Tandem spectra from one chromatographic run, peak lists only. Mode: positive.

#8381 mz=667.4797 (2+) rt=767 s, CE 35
strong (>30%): 133.0857 173.4622 177.1118
medium (5-30%): 134.0889 147.3504 147.3598 147.3701 175.0960 199.1249 221.1382 243.1513 243.8549 265.1639 309.1910 313.3096 658.9650 659.4673 785.4929 828.5143 829.5155 834.2621 862.3240 872.5381 1008.7373 1009.7445 1078.3960 1141.8259 1204.9061

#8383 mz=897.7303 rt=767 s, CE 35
strong (>30%): 897.7360
medium (5-30%): 98.8897 168.2137 226.9115 254.8006 326.7580 600.5065 640.9643 743.4288 829.7211 894.4507

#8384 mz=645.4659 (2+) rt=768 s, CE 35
strong (>30%): 133.0856 173.4631 177.1119
medium (5-30%): 117.0907 124.0806 161.1173 173.4542 175.0963 199.1252 221.1381 309.1910 313.3093 353.2169 357.3364 636.9523 637.4558 723.4395 740.4626 785.4969 815.5041 1008.7423 1052.7649 1097.7876
weak (<5%): 221.6395 229.6507 265.1644 269.2836 1096.7845

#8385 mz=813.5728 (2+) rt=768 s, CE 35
strong (>30%): 173.4617 177.1119 221.1381 813.5709
medium (5-30%): 161.1174 173.4526 199.1250 229.6516 243.1511 283.1743 297.3152 309.1898 341.3411 355.7923 385.3689 397.2438 805.5605 1004.6214 1031.6183 1048.6458 1136.6885 1257.9131 1300.9226 1301.9224 1344.9558 1389.9808 1433.0045 1434.0144

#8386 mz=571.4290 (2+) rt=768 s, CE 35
strong (>30%): 133.0856 173.4598 177.1118
medium (5-30%): 117.0907 124.0805 131.0702 134.0892 199.1251 221.1382 229.6525 265.1646 309.1900 341.3410 353.2173 372.2310 397.2431 428.2608 428.7630 554.4357 562.9182 591.3581 635.3867 679.4067 696.4353 740.4641 784.4913 904.6899 948.7207

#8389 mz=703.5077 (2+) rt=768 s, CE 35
strong (>30%): 133.0856 173.4623 177.1119
medium (5-30%): 133.2230 134.0891 152.8400 161.1167 173.4529 178.1155 199.1248 221.1383 243.1503 327.2024 341.3398 353.2185 385.3678 435.7578 503.2655 703.5107 874.8794 1004.6170 1036.7688 1049.6576 1125.8115 1161.4874 1168.8501 1169.8571 1213.8800

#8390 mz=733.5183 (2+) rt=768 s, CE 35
strong (>30%): 133.0856 173.4575 177.1118
medium (5-30%): 131.0697 173.4671 197.1209 199.1248 221.1381 265.1642 265.8339 309.1906 313.3101 353.2168 357.3360 679.4151 725.5061 1008.7384 1048.6466 1096.7885 1097.7936 1141.8185 1185.8472 1229.8699
weak (<5%): 144.6022 160.5483 178.1148 204.4791 335.1440

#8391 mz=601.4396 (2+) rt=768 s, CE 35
strong (>30%): 133.0856 173.4624 177.1118 221.1382
medium (5-30%): 117.0906 155.0985 173.4529 199.1257 222.1409 229.6506 265.1641 309.1904 313.3111 314.3141 353.2175 357.3364 561.6440 635.3851 679.4113 696.4395 784.4888 813.5958 872.5447 920.6868 964.7188 1008.7321 1075.5190 1121.9968

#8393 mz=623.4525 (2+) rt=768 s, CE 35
strong (>30%): 133.0856 173.4592 177.1120 221.1381
medium (5-30%): 117.0907 131.0700 155.0989 199.1250 221.2827 242.2587 313.3103 339.0110 342.1176 353.2185 357.3359 437.2562 494.3008 539.9514 615.4400 623.4493 696.4337 723.4333 740.4605 772.9794 811.4859 920.6888 964.7132 1008.7388

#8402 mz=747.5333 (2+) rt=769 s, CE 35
strong (>30%): 133.0856 173.4561 177.1119
medium (5-30%): 131.0700 161.1172 173.4658 175.0963 178.1153 184.4702 199.1250 221.1380 229.6519 243.1515 265.1640 283.1737 341.3412 353.2166 355.7927 385.3672 397.2446 730.5365 739.5207 747.5385 917.5625 960.5865 1048.6421 1213.8698 1257.9054

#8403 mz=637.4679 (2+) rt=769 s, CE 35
strong (>30%): 133.0856 173.4584 177.1119
medium (5-30%): 117.0907 131.0700 173.4673 199.1245 207.6382 221.1378 229.6519 243.1518 265.1638 283.1751 341.3412 353.2166 354.2197 628.9542 629.4554 740.4628 767.4611 828.5172 855.5149 872.5408 916.5668 949.7236 1036.7657 1080.7848 1124.8280

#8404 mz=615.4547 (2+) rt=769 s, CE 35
strong (>30%): 133.0856 173.4599 177.1118
medium (5-30%): 117.0907 131.0697 134.0889 178.1149 199.1252 221.1382 221.6397 243.1514 283.1753 341.3407 385.3690 397.2430 472.2881 591.3584 598.4604 606.9417 607.4434 696.4369 723.4365 740.4641 784.4933 812.4905 828.5182 1036.7678 1037.7726

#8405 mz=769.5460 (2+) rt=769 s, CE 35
strong (>30%): 133.0856 173.4606 177.1118 221.1380
medium (5-30%): 134.0891 178.1156 199.1246 219.1224 243.1513 251.6641 265.1648 283.1751 309.1909 341.3415 342.3460 385.3687 761.5317 769.5461 916.5660 960.5988 1004.6174 1048.6458 1124.8140 1169.8525 1212.8795 1213.8615 1257.9014 1389.9645

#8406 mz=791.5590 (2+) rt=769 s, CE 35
strong (>30%): 133.0856 177.1117
medium (5-30%): 147.3512 147.3617 173.4626 175.0960 199.1246 221.1379 229.6520 309.1903 341.3411 353.2169 355.7925 377.8063 385.3681 774.5604 783.5479 791.5621 916.5646 960.5921 1048.6425 1168.8423 1169.8470 1212.8667 1213.8756 1256.9010 1257.9016 1344.9474

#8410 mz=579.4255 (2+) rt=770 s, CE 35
strong (>30%): 133.0856 173.4558 177.1119
medium (5-30%): 117.0907 131.0703 173.4654 175.0961 199.1251 199.6270 221.1381 250.7015 253.9608 313.3102 344.6206 357.3354 359.5391 450.2746 450.3074 515.9190 591.3557 635.3804 696.4387 740.4656 767.4702 920.6767 953.4058 965.7255 1131.8495

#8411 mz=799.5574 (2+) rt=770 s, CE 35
strong (>30%): 133.0856 173.4583 177.1120
medium (5-30%): 144.1489 158.7100 199.1251 210.8141 221.1379 224.3521 228.3195 265.4331 269.2834 283.1750 284.4451 313.3094 353.2170 486.5050 581.9672 587.5477 791.5433 799.5579

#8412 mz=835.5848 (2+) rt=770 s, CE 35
strong (>30%): 173.4638 177.1119 221.1381 551.5022 563.5027
medium (5-30%): 147.3411 147.3516 147.3611 173.4547 178.1155 199.1249 265.1640 283.1741 341.3420 342.3441 386.3698 523.4705 535.4728 537.4867 549.4856 565.5181 577.5203 579.5344 828.0750 1257.9032 1301.9178 1339.1127 1390.9865

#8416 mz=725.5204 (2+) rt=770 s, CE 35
strong (>30%): 133.0857 173.4627 177.1119
medium (5-30%): 134.0889 173.4533 175.0964 199.1246 221.1382 265.1646 309.1896 341.3419 353.2187 373.9871 385.3680 395.9168 717.0078 717.5115 725.5217 828.5201 872.5383 899.5446 916.5671 1005.6193 1125.8260 1169.8604 1251.3806 1257.9044 1411.0175

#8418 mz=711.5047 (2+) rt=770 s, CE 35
strong (>30%): 133.0857 173.4612 177.1120 221.1380
medium (5-30%): 134.0891 199.1250 229.6508 265.1638 313.3092 353.2170 357.3353 426.7556 702.9888 703.4937 711.5040 872.5455 960.5886 1034.9320 1053.7687 1096.7897 1097.7930 1136.7032 1140.8231 1141.8203 1184.8424 1229.8746 1260.4124 1367.9153

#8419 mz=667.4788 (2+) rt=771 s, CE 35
strong (>30%): 133.0856 173.4591 177.1119
medium (5-30%): 134.0888 147.3393 147.3492 147.3588 147.3691 155.0989 199.1251 219.1225 221.1382 243.1516 265.1640 269.2839 309.1901 313.3104 338.4909 353.2189 357.3353 397.2441 740.4617 767.4664 784.4866 872.5339 873.5372 1008.7429 1097.7870

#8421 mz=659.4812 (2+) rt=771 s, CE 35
strong (>30%): 133.0856 173.4614 177.1117 221.1381
medium (5-30%): 117.0909 119.4848 128.5172 143.3143 199.1261 200.2426 256.5430 276.7737 279.2839 283.1747 290.0087 341.3427 382.3062 385.3676 435.0994 516.3127 520.7700 791.4815 828.5079 829.8311 1036.7712 1168.8417

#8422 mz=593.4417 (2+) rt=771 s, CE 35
strong (>30%): 133.0856 173.4590 177.1119 221.1382
medium (5-30%): 117.0908 121.6840 143.3472 149.7367 155.0993 198.0669 199.1249 233.4548 243.1517 250.4959 266.4208 309.1909 341.3411 348.4570 353.2164 366.0154 385.3673 652.4130 784.4815 992.7452
weak (<5%): 138.5648 149.2312 156.0892 170.4175

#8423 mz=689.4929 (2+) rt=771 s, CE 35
strong (>30%): 133.0856 173.4599 177.1119
medium (5-30%): 126.0221 134.0891 149.4038 161.1167 175.0964 202.5810 221.1382 243.1501 257.3768 265.1642 278.0926 313.3102 322.7469 343.2173 357.3367 370.1831 457.3043 529.3240 568.5161 680.9756 686.5077 758.0477 784.4794 804.2242 1202.5140

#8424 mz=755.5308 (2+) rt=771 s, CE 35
strong (>30%): 133.0856 173.4593 177.1119
medium (5-30%): 131.0698 175.0961 219.1230 221.1382 265.1644 273.6776 309.1898 313.3102 327.2008 357.3371 747.5154 755.5290 855.5222 916.5667 1005.6072 1008.7401 1049.6449 1052.7683 1080.5166 1096.8013 1140.8054 1185.8562 1229.8767 1273.8955 1316.9312

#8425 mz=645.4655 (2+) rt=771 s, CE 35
strong (>30%): 133.0857 177.1119
medium (5-30%): 117.0910 124.0805 134.0890 147.3535 147.3633 147.3733 173.4556 173.4651 199.1252 221.1382 243.1514 313.3102 353.2169 459.2812 480.1284 522.0813 601.7183 717.4048 721.9771 872.5399 916.5676 921.6898 1053.7677 1076.5808 1096.7847 1133.1813

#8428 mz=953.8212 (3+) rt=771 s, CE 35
strong (>30%): 173.4593
medium (5-30%): 166.5376 173.4357 177.1121 185.4427 199.8014 221.1384 228.2819 317.2525 446.1306 840.0262 865.2554 885.7670 945.1422 1013.1006 1137.6901 1359.1204 1920.2137

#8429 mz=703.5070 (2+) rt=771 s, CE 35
strong (>30%): 133.0856 173.4569 177.1120 221.1383
medium (5-30%): 134.0891 141.2257 173.4664 181.5576 192.6774 199.1253 249.5491 252.3040 302.8363 309.1904 333.7778 341.3416 353.2166 356.8124 385.3686 397.9000 415.2546 479.3694 695.4924 805.9124 828.5142 993.7514

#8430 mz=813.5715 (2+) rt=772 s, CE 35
strong (>30%): 147.3562 147.3663 173.4572 177.1120 221.1380 385.3682 813.5686
medium (5-30%): 136.9025 142.7116 147.3368 147.3463 147.3762 147.3854 163.9405 185.5394 194.0638 199.1249 200.5741 229.6514 261.6240 309.1902 341.3415 375.1434 474.7226 688.8576 904.6852 959.0190 1303.3077

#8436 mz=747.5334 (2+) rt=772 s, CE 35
strong (>30%): 133.0856 173.4594 177.1120
medium (5-30%): 131.0700 134.0892 175.0961 199.1250 221.1382 229.6519 283.1749 309.1909 341.3413 353.2172 355.7933 385.3693 397.2436 739.0212 739.5193 747.5351 961.5973 962.9679 1004.6198 1005.6224 1092.6615 1168.8484 1200.2231 1300.9326 1301.9346

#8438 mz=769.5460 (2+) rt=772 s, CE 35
strong (>30%): 133.0856 173.4629 177.1118 221.1382
medium (5-30%): 133.5830 146.0932 173.4539 175.0968 195.6970 199.1253 205.4859 213.0448 238.3536 280.5039 283.1739 329.1388 341.3414 426.0368 552.8532 675.1364 769.5443 860.9398 935.1053 960.5972 1168.8462 1212.8777 1213.8806 1297.5574

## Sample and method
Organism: Homo sapiens
Instrument: Obitrap ID-X Tribrid
Sample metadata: decomposition stage: Fresh; time: 2-10 days (fresh, pre-placement); material: tibial bone; clinical group: deceased body donor; method: reversed-phase C18, positive ESI, lipidomics
Data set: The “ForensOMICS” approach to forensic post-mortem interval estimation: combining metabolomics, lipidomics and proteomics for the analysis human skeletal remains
